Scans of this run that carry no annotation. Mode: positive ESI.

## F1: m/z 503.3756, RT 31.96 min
strong (>30%): 485.168 486.295 487.224
medium (5-30%): 192.972 206.988 435.077 441.138 458.079 459.097 473.218

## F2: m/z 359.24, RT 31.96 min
strong (>30%): 314.091 315.183 316.233 341.133 342.166
medium (5-30%): 299.204 313.050 317.126 331.243 332.183

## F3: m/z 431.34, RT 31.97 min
strong (>30%): 362.769 413.296
medium (5-30%): 331.173 372.891 384.833 386.250 387.163 388.165 403.203 414.112

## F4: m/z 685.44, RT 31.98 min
strong (>30%): 387.055 487.412 538.891 617.159 621.139 638.687 640.984 652.258 667.404 676.660

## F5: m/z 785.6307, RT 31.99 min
strong (>30%): 257.128 359.097 409.294 649.627 662.313 683.430 722.040 739.002 743.406 749.187

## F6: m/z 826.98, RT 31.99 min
strong (>30%): 322.089 393.200 444.062 574.153 701.037 766.625 780.171 782.629 784.396 798.302

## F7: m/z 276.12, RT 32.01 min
strong (>30%): 258.186
medium (5-30%): 175.936 204.155 216.087 217.158 218.165 230.126 232.145 233.125 259.056

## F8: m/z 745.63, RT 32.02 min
strong (>30%): 353.935 374.202 384.032 392.852 433.395 474.172 595.860 698.813 700.631 727.482

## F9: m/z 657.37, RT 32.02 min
strong (>30%): 353.934 495.342 571.905 589.022 613.307 620.917 628.230 629.280 639.799 648.961

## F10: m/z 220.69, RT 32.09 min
strong (>30%): 177.008 179.200 203.253 204.031
medium (5-30%): 112.092 138.124 161.094 162.045 194.115 201.882

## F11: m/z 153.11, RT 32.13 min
strong (>30%): 111.088 112.033 135.969
medium (5-30%): 69.046 83.115 110.093 112.988 125.137 126.150 135.098

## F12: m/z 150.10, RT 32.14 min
strong (>30%): 108.935 109.947 122.092 122.915 134.875
medium (5-30%): 68.033 93.090 123.999 132.103 133.172

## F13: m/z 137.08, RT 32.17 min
strong (>30%): 94.921
medium (5-30%): 95.868 109.945 119.987
weak (<5%): 68.023 108.986

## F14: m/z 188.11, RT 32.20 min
strong (>30%): 146.931 161.016
medium (5-30%): 132.156 146.186 148.047 160.060 162.189 172.982
weak (<5%): 134.889 158.158

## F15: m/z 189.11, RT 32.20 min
strong (>30%): 147.909 189.113
medium (5-30%): 133.031 145.183 146.946 149.092 161.141 162.004 171.126
weak (<5%): 119.050

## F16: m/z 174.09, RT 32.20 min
strong (>30%): 133.043
medium (5-30%): 147.176 159.074
weak (<5%): 132.094 134.018 146.116

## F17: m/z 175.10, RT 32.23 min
strong (>30%): 133.957 146.955 148.118
medium (5-30%): 118.990 132.968 134.989 157.086 158.157 160.152
weak (<5%): 120.947

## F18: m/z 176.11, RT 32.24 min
strong (>30%): 81.910 134.949 149.143
medium (5-30%): 96.066 133.917 135.885 148.154 158.126 159.021 161.176

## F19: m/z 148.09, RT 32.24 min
strong (>30%): 106.973 121.065
medium (5-30%): 65.961 119.921 133.056
weak (<5%): 105.856 131.113

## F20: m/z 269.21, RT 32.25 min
strong (>30%): 212.163 213.021 241.056 251.189
medium (5-30%): 111.049 128.989 197.177 209.143 227.102 242.107

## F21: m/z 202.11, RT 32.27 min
strong (>30%): 161.058
medium (5-30%): 174.012 174.990 183.970 187.044
weak (<5%): 159.996 162.147 173.076 185.018

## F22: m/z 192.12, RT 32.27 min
strong (>30%): 109.985 150.995 165.088 175.089
medium (5-30%): 133.003 148.990 149.991 152.149 164.044 174.000

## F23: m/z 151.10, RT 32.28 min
strong (>30%): 109.946 110.888 123.990 133.889
medium (5-30%): 94.989 104.910 107.042 108.970 122.971 132.970

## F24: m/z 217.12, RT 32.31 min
strong (>30%): 174.992
medium (5-30%): 133.028 158.152 171.068 176.059 176.935 189.039 190.073 198.987 200.130

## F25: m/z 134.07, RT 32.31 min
strong (>30%): 92.956 106.987
medium (5-30%): 105.926
weak (<5%): 91.964 117.020

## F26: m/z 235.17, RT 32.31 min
strong (>30%): 179.027
medium (5-30%): 152.100 152.979 175.140 188.888 193.052 207.036 217.229 218.105
weak (<5%): 121.093

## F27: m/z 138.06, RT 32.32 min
strong (>30%): 95.962
medium (5-30%): 93.942 94.936 109.964 110.915 121.021
weak (<5%): 68.900 109.055 120.005

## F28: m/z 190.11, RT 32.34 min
strong (>30%): 149.076 150.010 162.013 163.110 173.047
medium (5-30%): 108.918 110.888 135.066 161.130 171.902

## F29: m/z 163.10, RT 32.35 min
strong (>30%): 121.005 121.918 123.110 135.048 136.088 145.082 146.106
medium (5-30%): 95.065 107.119 119.088

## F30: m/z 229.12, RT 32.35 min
strong (>30%): 161.078 187.106 188.079 189.184 202.201 211.882
medium (5-30%): 82.911 186.159 201.172 211.056

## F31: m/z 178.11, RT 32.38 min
strong (>30%): 136.063 136.952 150.009 161.079
medium (5-30%): 111.112 134.889 137.981 150.960 160.134 162.908

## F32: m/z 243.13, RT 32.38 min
strong (>30%): 187.121 197.247 200.947 201.985 203.179 215.081 216.017 225.160 228.020
medium (5-30%): 185.100

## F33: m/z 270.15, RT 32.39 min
strong (>30%): 176.947 224.220 227.984 242.082 243.099 252.176
medium (5-30%): 213.098 225.163 230.008 241.145

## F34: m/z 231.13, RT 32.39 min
strong (>30%): 185.197 188.091 189.079 203.026 213.187
medium (5-30%): 148.185 175.035 191.200 204.202 213.987

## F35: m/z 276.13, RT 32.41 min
strong (>30%): 216.125 248.184 258.036 259.061
medium (5-30%): 137.122 177.019 220.003 234.125 235.120 248.966

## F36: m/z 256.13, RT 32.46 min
strong (>30%): 149.136 174.060 199.975 215.088 229.078 238.135 239.016
medium (5-30%): 172.104 216.065 226.839

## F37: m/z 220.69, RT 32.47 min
strong (>30%): 177.128 179.023 180.076 193.073 202.015 203.124 203.932
medium (5-30%): 174.076 175.143 206.009

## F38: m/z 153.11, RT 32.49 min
strong (>30%): 110.033 110.883 111.995 124.975 134.940 135.988
medium (5-30%): 82.959 96.965 124.023 126.124

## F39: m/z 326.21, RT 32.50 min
strong (>30%): 269.129 270.146
medium (5-30%): 254.113 268.253 280.277 284.128 285.042 287.921 299.255 308.183

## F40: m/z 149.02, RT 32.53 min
strong (>30%): 107.923 121.009 122.008 130.982 132.120
medium (5-30%): 92.996 106.134 109.038 133.121
weak (<5%): 66.890

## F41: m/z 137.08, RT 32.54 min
strong (>30%): 94.960
medium (5-30%): 96.047 109.006 109.982 119.939
weak (<5%): 67.969 80.975

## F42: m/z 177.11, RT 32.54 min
strong (>30%): 133.042 134.983 136.088 137.111 149.046 150.071 158.902
medium (5-30%): 121.008 133.984 162.104

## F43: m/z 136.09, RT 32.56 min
strong (>30%): 94.943 109.043 120.915
medium (5-30%): 67.968 82.897 93.873 96.119 108.106 119.110
weak (<5%): 92.956

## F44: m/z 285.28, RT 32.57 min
strong (>30%): 229.187 242.120 243.266 257.182 267.254 269.027
medium (5-30%): 181.070 197.165 198.978 239.273

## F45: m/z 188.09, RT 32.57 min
strong (>30%): 146.120 147.078 159.986 160.943
medium (5-30%): 132.036 144.991 148.002 159.073 170.062 173.187

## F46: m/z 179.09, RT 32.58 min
strong (>30%): 136.972 151.001
medium (5-30%): 119.083 122.891 133.143 138.135 151.929 160.890 162.121
weak (<5%): 136.141

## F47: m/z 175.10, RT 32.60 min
strong (>30%): 133.987 147.130 148.122
medium (5-30%): 94.994 107.141 118.952 133.105 135.039 157.122 158.011

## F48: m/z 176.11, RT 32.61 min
strong (>30%): 82.023 134.011 135.054 147.968 161.030
medium (5-30%): 130.172 135.894 149.135 158.112 159.110

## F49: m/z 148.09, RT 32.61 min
strong (>30%): 105.054 106.026 106.930 119.022 120.090 120.963
medium (5-30%): 66.986 95.946 108.083 118.151

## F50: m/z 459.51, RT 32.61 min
strong (>30%): 207.230 314.149 346.782 414.878 441.289
medium (5-30%): 353.245 412.991 413.498 418.037 420.254

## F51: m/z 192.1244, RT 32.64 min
strong (>30%): 109.995 151.160 164.009 165.040 175.107
medium (5-30%): 124.128 149.015 150.106 152.044 174.156

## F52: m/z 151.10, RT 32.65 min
strong (>30%): 94.873 109.005 109.860 110.974 122.943 123.891 132.994 134.082
medium (5-30%): 93.082 105.126

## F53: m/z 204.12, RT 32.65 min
strong (>30%): 161.127 163.093 175.947 187.132
medium (5-30%): 158.151 159.901 161.953 168.126 175.138 177.072

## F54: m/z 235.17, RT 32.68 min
strong (>30%): 179.061
medium (5-30%): 189.034 207.107 217.056
weak (<5%): 124.966 151.168 175.046 190.087 192.200 193.057

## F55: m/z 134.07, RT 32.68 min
strong (>30%): 93.046 106.095 107.050
medium (5-30%): 93.867 116.986 119.033
weak (<5%): 67.042 104.951

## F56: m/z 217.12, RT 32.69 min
strong (>30%): 175.075 189.108
medium (5-30%): 133.028 159.068 161.139 176.015 190.048 199.031 200.087 202.018

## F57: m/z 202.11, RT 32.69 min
strong (>30%): 160.996 162.117 173.986 175.017
medium (5-30%): 144.074 160.013 173.123 184.006 184.932 187.084

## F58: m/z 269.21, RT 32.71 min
strong (>30%): 213.152 242.094 251.146
medium (5-30%): 111.058 212.070 223.236 224.227 228.253 241.056 254.073

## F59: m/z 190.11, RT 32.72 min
strong (>30%): 148.070 149.064 150.180 162.120 163.018 173.027 190.110
medium (5-30%): 134.037 147.067 172.062

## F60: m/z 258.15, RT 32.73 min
strong (>30%): 175.201 176.132 199.929 215.128 217.076 229.156 230.016 230.994 239.992 241.098

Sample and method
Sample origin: Ircinia campana
MS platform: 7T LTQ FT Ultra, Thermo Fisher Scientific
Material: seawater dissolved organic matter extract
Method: reverse phase LC, positive ESI, FT-ICR
Setting: near-shore hard bottom reef
Treatment: inhalant reef water
Dataset: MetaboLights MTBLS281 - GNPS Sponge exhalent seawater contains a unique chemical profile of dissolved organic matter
